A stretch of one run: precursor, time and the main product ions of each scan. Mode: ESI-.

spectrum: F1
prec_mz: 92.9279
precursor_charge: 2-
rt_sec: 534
data:
  92.9280: 1000
  93.0346: 14

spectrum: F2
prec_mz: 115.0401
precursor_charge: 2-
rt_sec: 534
data:
  69.0341: 163
  71.0134: 162
  71.0498: 545
  85.0292: 8
  97.0294: 70
  97.9313: 21
  113.0244: 38
  115.0400: 1000

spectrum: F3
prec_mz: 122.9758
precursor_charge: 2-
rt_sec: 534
data:
  59.0133: 9
  64.9698: 22
  78.9857: 7
  79.9571: 513
  94.9808: 505
  122.9758: 1000

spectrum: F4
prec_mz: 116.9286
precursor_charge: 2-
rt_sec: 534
data:
  59.0133: 120
  71.0498: 11
  73.0291: 44
  87.0450: 13
  99.9258: 108
  116.9286: 1000

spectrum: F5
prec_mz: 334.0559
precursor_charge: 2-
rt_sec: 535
data:
  71.9911: 36
  74.0066: 1000
  75.0060: 50
  75.0100: 153
  124.0074: 276
  172.0634: 11
  192.0490: 148
  193.0524: 201

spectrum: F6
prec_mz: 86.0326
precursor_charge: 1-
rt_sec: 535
data:
  65.0975: 11
  68.9056: 12
  86.0327: 1000

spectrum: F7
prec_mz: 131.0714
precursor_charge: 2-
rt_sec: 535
data:
  59.0133: 198
  68.9977: 17
  73.0291: 612
  85.0293: 81
  85.0657: 137
  87.0450: 1000
  113.0246: 82
  131.0714: 535

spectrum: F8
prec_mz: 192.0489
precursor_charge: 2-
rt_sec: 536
data:
  71.9910: 48
  74.0066: 1000
  74.0243: 206
  117.0347: 14
  192.0490: 18

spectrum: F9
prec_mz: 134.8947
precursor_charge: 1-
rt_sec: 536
data:
  99.9259: 13
  134.8947: 1000

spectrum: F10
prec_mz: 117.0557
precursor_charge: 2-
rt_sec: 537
data:
  59.0133: 821
  71.0498: 100
  73.0291: 385
  87.0450: 70
  99.9258: 1000
  117.0557: 464

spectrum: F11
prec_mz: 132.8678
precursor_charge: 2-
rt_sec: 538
data:
  75.0084: 34
  132.8680: 1000

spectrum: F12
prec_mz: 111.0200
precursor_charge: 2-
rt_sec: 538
data:
  50.5839: 5
  55.8052: 6
  67.0185: 13
  68.0921: 6
  68.1996: 5
  73.8277: 6
  79.9571: 51
  83.0500: 6
  89.3858: 5
  95.9346: 6
  111.0200: 1000
  118.5083: 6

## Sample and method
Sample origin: Mus musculus
Mass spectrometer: Thermo Exactive Plus Orbitrap
Treatment: cystine starvation plus LPS
Genotype: wild type
Material: bone marrow-derived macrophages
Time: 9 h
Method: HILIC, negative mode
Run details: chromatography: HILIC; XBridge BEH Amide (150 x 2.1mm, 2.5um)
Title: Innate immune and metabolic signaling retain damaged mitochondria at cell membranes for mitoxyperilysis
